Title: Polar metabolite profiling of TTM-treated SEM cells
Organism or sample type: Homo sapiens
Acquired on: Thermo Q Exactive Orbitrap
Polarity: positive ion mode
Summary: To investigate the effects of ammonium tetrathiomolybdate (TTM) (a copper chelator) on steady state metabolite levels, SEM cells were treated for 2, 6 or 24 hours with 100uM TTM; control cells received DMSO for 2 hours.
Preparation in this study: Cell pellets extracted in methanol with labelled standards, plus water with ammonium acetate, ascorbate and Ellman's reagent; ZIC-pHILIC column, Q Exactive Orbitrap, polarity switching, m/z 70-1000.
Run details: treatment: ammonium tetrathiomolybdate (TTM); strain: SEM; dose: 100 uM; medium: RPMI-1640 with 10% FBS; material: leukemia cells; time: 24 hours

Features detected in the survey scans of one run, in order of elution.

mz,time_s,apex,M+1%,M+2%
223.108,208,1.4e5,-,-
154.087,208,1.2e5,-,-
846.907,209,7.9e5,38,42
354.076,209,3.9e5,-,-
101.071,209,3.7e5,-,-
237.049,209,2.8e5,-,-
745.559,209,2.4e5,-,-
524.960,209,2.2e5,-,-
141.103,209,2.2e5,-,-
173.093,209,2.0e5,-,-
187.093,209,1.7e5,-,-
194.085,209,1.6e5,-,-
129.066,209,1.5e5,-,-
132.102,209,1.5e5,-,-
183.113,209,1.4e5,-,-
365.208,209,1.3e5,-,-
122.072,210,8.9e5,-,-
127.051,210,7.1e5,-,-
434.314,210,5.7e5,-,-
214.091,210,5.5e5,-,-
157.061,210,5.4e5,-,-
242.103,210,4.3e5,-,-
147.056,210,3.5e5,-,-
252.087,210,3.2e5,-,-
301.103,210,2.5e5,-,-
290.270,210,2.4e5,-,-
769.558,210,2.3e5,-,-
734.568,210,2.3e5,-,-
513.087,210,2.3e5,-,-
785.590,210,2.2e5,-,-
770.605,210,2.0e5,-,-
254.103,210,1.7e5,-,-
768.589,210,1.5e5,-,-
286.249,210,1.4e5,-,-
84.509,210,1.4e5,-,-
449.969,211,8.5e5,-,-
170.093,211,4.1e5,-,-
176.082,211,2.1e5,-,-
834.601,211,1.9e5,-,-
116.071,211,1.9e5,-,-
259.093,211,1.7e5,-,-
100.076,211,1.3e5,-,-
663.456,211,1.2e5,-,-
144.066,212,9.1e5,-,-
155.046,212,8.3e5,-,-
229.119,212,6.1e5,-,-
189.087,212,4.1e5,-,-
813.621,212,2.4e5,-,-
526.433,212,2.3e5,-,-
832.587,212,2.2e5,-,-
241.151,212,2.2e5,-,-
251.165,212,2.1e5,-,-
210.093,212,2.1e5,-,-
224.092,212,2.1e5,-,-
223.072,212,1.4e5,-,-
168.070,212,1.3e5,-,-
273.120,213,5.1e5,-,-
242.114,213,4.4e5,-,-
808.586,213,4.1e5,-,-
215.067,213,3.8e5,-,-
355.064,213,3.1e5,-,-
449.982,213,3.1e5,-,-
813.686,213,2.1e5,-,-
806.571,213,2.0e5,-,-
337.103,213,1.7e5,-,-
144.079,213,1.6e5,-,-
311.186,213,1.4e5,-,-
217.082,215,6.0e5,-,-
111.494,215,2.4e5,-,-
445.929,215,2.4e5,-,-
300.108,215,2.2e5,-,-
794.607,215,1.8e5,-,-
185.065,215,1.7e5,-,-
445.938,216,4.3e5,-,-
172.074,216,3.8e5,-,-
114.055,216,2.6e5,-,-
262.202,216,2.1e5,-,-
424.364,216,1.9e5,-,-
435.317,216,1.3e5,-,-
150.113,217,4.6e5,-,-
200.103,217,2.8e5,-,-
264.079,217,2.2e5,-,-
240.098,217,2.0e5,-,-
796.623,217,1.9e5,-,-
247.083,217,1.7e5,-,-
199.181,217,9.7e4,-,-
230.066,218,2.3e5,-,-
313.177,218,1.7e5,-,-
197.073,218,1.3e5,-,-
841.952,219,9.1e5,34,-
160.043,219,3.6e5,-,-
428.952,219,3.5e5,-,-
245.066,219,2.8e5,-,-
176.071,219,1.9e5,-,-
169.134,219,1.8e5,-,-
306.307,219,1.7e5,-,-
293.196,219,1.6e5,-,-
569.962,219,1.5e5,-,-
283.093,220,2.5e5,-,-
229.200,220,1.5e5,-,-
274.275,220,1.3e5,-,-
445.920,220,1.3e5,-,-
275.124,222,1.9e5,-,-
155.107,222,1.5e5,-,-
190.050,222,1.5e5,-,-
191.165,223,1.8e5,-,-
184.098,223,1.3e5,-,-
311.105,223,1.2e5,-,-
205.091,223,1.1e5,-,-
309.127,224,1.4e5,-,-
185.111,224,1.1e5,-,-
843.950,225,2.2e5,-,-
253.119,225,1.4e5,-,-
259.129,226,1.8e5,-,-
344.098,226,1.5e5,-,-
153.103,226,1.5e5,-,-
305.269,226,1.2e5,-,-
132.102,226,1.2e5,-,-
108.045,226,9.6e4,-,-
408.369,227,2.1e5,-,-
344.229,227,1.7e5,-,-
188.100,227,1.1e5,-,-
211.181,227,1.1e5,-,-
152.035,227,9.4e4,-,-
156.077,228,1.8e5,-,-
448.364,228,1.3e5,-,-
156.150,228,1.3e5,-,-
154.045,228,1.3e5,-,-
185.057,228,1.2e5,-,-
112.095,230,1.3e5,-,-
300.202,231,1.9e5,-,-
181.061,231,1.4e5,-,-
90.092,231,1.2e5,-,-
570.459,231,1.2e5,-,-
109.053,231,1.1e5,-,-
251.164,231,1.0e5,-,-
228.124,231,1.0e5,-,-
74.060,232,2.3e5,-,-
870.949,232,2.3e5,-,-
123.081,232,1.5e5,-,-
141.103,232,1.3e5,-,-
314.087,233,3.7e5,-,-
285.054,233,1.7e5,-,-
116.144,233,1.6e5,-,-
210.088,233,1.4e5,-,-
164.071,233,9.5e4,-,-
283.176,234,1.9e5,-,-
394.354,234,1.7e5,-,-
232.082,234,1.6e5,-,-
468.390,234,1.4e5,-,-
193.163,234,1.4e5,-,-
452.396,234,1.3e5,-,-
222.032,234,1.2e5,-,-
168.114,235,3.2e5,-,-
100.112,235,1.7e5,-,-
135.056,235,1.4e5,-,-
869.947,236,4.5e5,-,-
667.029,236,1.8e5,-,-
663.456,236,1.4e5,-,-
223.072,236,1.0e5,-,-
254.103,236,9.1e4,-,-
134.118,238,3.8e5,-,-
143.074,238,3.3e5,-,-
238.093,238,1.7e5,-,-
403.307,238,1.4e5,-,-
125.108,238,1.2e5,-,-
113.076,238,1.1e5,-,-
734.567,238,1.1e5,-,-
216.101,238,1.0e5,-,-
212.128,238,9.7e4,-,-
228.098,239,3.0e5,-,-
138.092,239,2.2e5,-,-
172.097,239,1.8e5,-,-
198.096,239,1.4e5,-,-
277.201,239,1.4e5,-,-
123.092,239,1.4e5,-,-
293.196,239,1.4e5,-,-
148.087,239,1.3e5,-,-
222.077,239,1.3e5,-,-
358.369,239,1.2e5,-,-
724.528,239,1.2e5,-,-
240.153,239,1.0e5,-,-
176.092,240,7.0e5,-,-
241.100,240,2.5e5,-,-
113.068,240,2.2e5,-,-
258.081,240,2.1e5,-,-
782.571,240,1.8e5,-,-
118.123,240,1.5e5,-,-
136.087,240,1.2e5,-,-
175.080,241,4.2e5,-,-
420.957,241,2.8e5,-,-
259.045,241,2.7e5,-,-
221.060,241,2.5e5,-,-
772.622,241,1.5e5,-,-
116.071,241,1.4e5,-,-
809.591,241,1.3e5,-,-
124.076,241,1.2e5,-,-
569.963,241,1.2e5,-,-
80.050,242,1.5e5,-,-
570.459,242,1.4e5,-,-
157.134,242,9.2e4,-,-
84.064,243,1.2e5,-,-
187.089,243,9.7e4,-,-
143.091,244,3.1e5,-,-
334.339,244,1.7e5,-,-
143.099,244,1.4e5,-,-
140.082,244,1.2e5,-,-
143.067,244,1.2e5,-,-
214.119,246,2.5e5,-,-
394.354,246,1.4e5,-,-
90.218,246,9.8e4,-,-
442.039,247,4.7e5,-,-
158.191,247,3.8e5,-,-
871.945,247,2.1e5,-,-
210.134,247,1.7e5,-,-
132.102,247,1.7e5,-,-
296.113,247,1.5e5,-,-
265.083,247,1.4e5,-,-
413.962,247,1.4e5,-,-
813.684,247,1.2e5,-,-
277.201,247,9.7e4,-,-
218.139,248,7.7e5,-,-
140.035,248,1.2e5,-,-
487.007,248,1.0e5,-,-
155.107,249,1.2e5,-,-
191.165,250,1.4e5,-,-
414.052,250,1.4e5,-,-
226.083,250,1.2e5,-,-
355.064,250,1.2e5,-,-
295.110,251,8.1e5,-,-
184.109,251,4.3e5,-,-
294.114,251,2.4e5,-,-
284.125,251,1.1e5,-,-
207.018,251,9.4e4,-,-
242.066,253,4.4e5,-,-
130.050,253,2.0e5,-,-
169.069,253,1.5e5,-,-
302.124,253,8.9e4,-,-
144.175,254,2.4e5,-,-
205.065,254,2.3e5,-,-
493.982,254,1.6e5,-,-
251.165,254,1.1e5,-,-
383.219,254,1.1e5,-,-
254.103,254,1.1e5,-,-
153.092,254,1.0e5,-,-
122.060,255,4.8e5,-,-
191.082,255,3.8e5,-,-
357.130,255,3.4e5,-,-
164.082,255,3.1e5,-,-
112.059,255,3.0e5,-,-
241.155,255,2.6e5,-,-
110.060,255,1.4e5,-,-
785.590,255,1.1e5,-,-
224.056,256,6.2e5,17,-
384.296,256,1.4e5,-,-
79.029,256,1.3e5,-,-
142.070,256,1.2e5,-,-
843.950,256,1.0e5,-,-
247.101,257,1.4e5,-,-
130.063,257,1.2e5,-,-
194.082,257,9.1e4,-,-
200.056,258,9.0e5,-,-
166.098,258,1.7e5,-,-
170.101,258,1.5e5,-,-
229.200,258,1.2e5,-,-
312.108,258,1.2e5,-,-
205.086,258,1.2e5,-,-
176.071,258,9.7e4,-,-
185.104,259,1.2e5,-,-
82.053,259,1.1e5,-,-
150.027,261,1.1e5,-,-
251.047,261,1.1e5,-,-
135.056,262,4.6e5,-,-
229.155,262,1.5e5,-,-
366.076,262,1.1e5,-,-
147.056,262,1.0e5,-,-
413.946,262,9.2e4,-,-
328.140,263,4.1e5,-,-
229.091,263,1.2e5,-,-
570.460,263,1.1e5,-,-
443.042,263,1.0e5,-,-
492.987,264,2.7e5,-,-
272.113,264,2.0e5,-,-
310.129,264,1.7e5,-,-
325.103,264,1.1e5,-,-
184.097,264,1.1e5,-,-
244.101,264,1.0e5,-,-
137.060,264,9.9e4,-,-
208.061,264,8.9e4,-,-
683.024,264,8.8e4,-,-
201.077,265,4.0e5,-,-
154.074,265,1.4e5,-,-
109.102,265,1.2e5,-,-
226.088,265,1.2e5,-,-
178.098,265,1.1e5,-,-
352.061,265,1.0e5,-,-
256.176,265,9.9e4,-,-
132.102,265,9.2e4,-,-
278.248,265,7.6e4,-,-
182.045,266,3.4e5,-,-
205.091,266,1.2e5,-,-
170.093,266,1.2e5,-,-
295.093,266,1.2e5,-,-
110.060,266,1.2e5,-,-
420.319,266,1.0e5,-,-
270.110,266,9.4e4,-,-
183.073,266,8.7e4,-,-
663.456,266,8.5e4,-,-
414.030,267,5.9e5,-,-
202.085,267,5.1e5,-,-
158.082,267,5.0e5,-,-
227.084,267,4.2e5,-,-
290.124,267,9.5e4,-,-
117.066,269,2.3e5,-,-
226.160,269,1.1e5,-,-
89.997,270,7.6e5,-,-
201.078,270,5.5e5,-,-
810.058,270,1.5e5,-,-
201.059,270,1.3e5,-,-
258.081,270,1.1e5,-,-
201.080,271,4.6e5,-,-
114.075,271,3.5e5,-,-
198.113,271,9.4e4,-,-
136.064,272,3.7e5,-,-
774.638,272,1.1e5,-,-
206.045,273,2.0e5,-,-
221.122,273,1.6e5,-,-
185.056,273,1.1e5,-,-
309.109,273,9.5e4,-,-
233.093,274,2.6e5,-,-
143.077,274,2.0e5,-,-
124.086,274,1.2e5,-,-
122.072,274,1.1e5,-,-
225.060,274,8.9e4,-,-
121.084,276,3.0e5,-,-
383.219,276,1.4e5,-,-
201.074,276,1.2e5,-,-
300.202,276,1.2e5,-,-
408.369,276,8.3e4,-,-
221.093,277,8.9e5,-,-
246.171,277,9.4e4,-,-
124.063,277,9.1e4,-,-
244.101,277,8.3e4,-,-
128.102,278,6.2e5,-,-
109.102,278,1.0e5,-,-
111.081,279,5.8e5,-,-
103.054,279,1.5e5,-,-
331.003,279,1.0e5,-,-
178.118,279,1.0e5,-,-
175.117,279,9.2e4,-,-
413.954,280,1.9e5,-,-
140.080,280,1.5e5,-,-
830.907,280,1.0e5,-,-
140.035,281,1.3e5,-,-
199.117,281,1.0e5,-,-
150.076,281,7.8e4,-,-
452.396,282,8.3e4,-,-
90.219,282,7.6e4,-,-
201.073,284,1.2e5,-,-
270.110,284,8.1e4,-,-
89.997,285,7.3e5,-,-
89.996,285,5.9e5,-,-
152.082,285,3.4e5,-,-
90.109,285,2.2e5,-,-
103.501,285,2.0e5,-,-
189.088,285,1.8e5,-,-
814.977,285,1.7e5,-,-
90.107,285,1.6e5,-,-
152.108,285,1.4e5,-,-
683.023,285,1.4e5,-,-
96.045,285,7.7e4,-,-
191.103,286,1.0e5,-,-
152.058,287,1.5e5,-,-
251.047,287,1.1e5,-,-
229.090,287,8.5e4,-,-
201.079,288,4.5e5,-,-
142.062,288,1.5e5,-,-
365.208,288,7.8e4,-,-
396.981,290,2.6e5,-,-
395.996,290,1.5e5,-,-
417.998,292,2.4e5,-,-
246.117,292,2.3e5,-,-
380.966,293,2.0e5,-,-
90.218,294,1.2e5,-,-
302.088,295,9.1e5,18,-
154.050,295,8.4e5,-,-
290.088,295,3.8e5,-,-
331.114,295,3.2e5,-,-
199.984,295,2.5e5,-,-
168.012,295,2.4e5,-,-
403.006,295,2.3e5,-,-
118.065,295,1.9e5,-,-
398.066,295,1.9e5,-,-
160.043,295,1.9e5,-,-
172.097,296,7.8e5,-,-
199.072,296,7.3e5,-,-
240.087,296,6.5e5,-,-
180.066,296,5.3e5,-,-
309.127,296,4.7e5,-,-
226.132,296,2.9e5,-,-
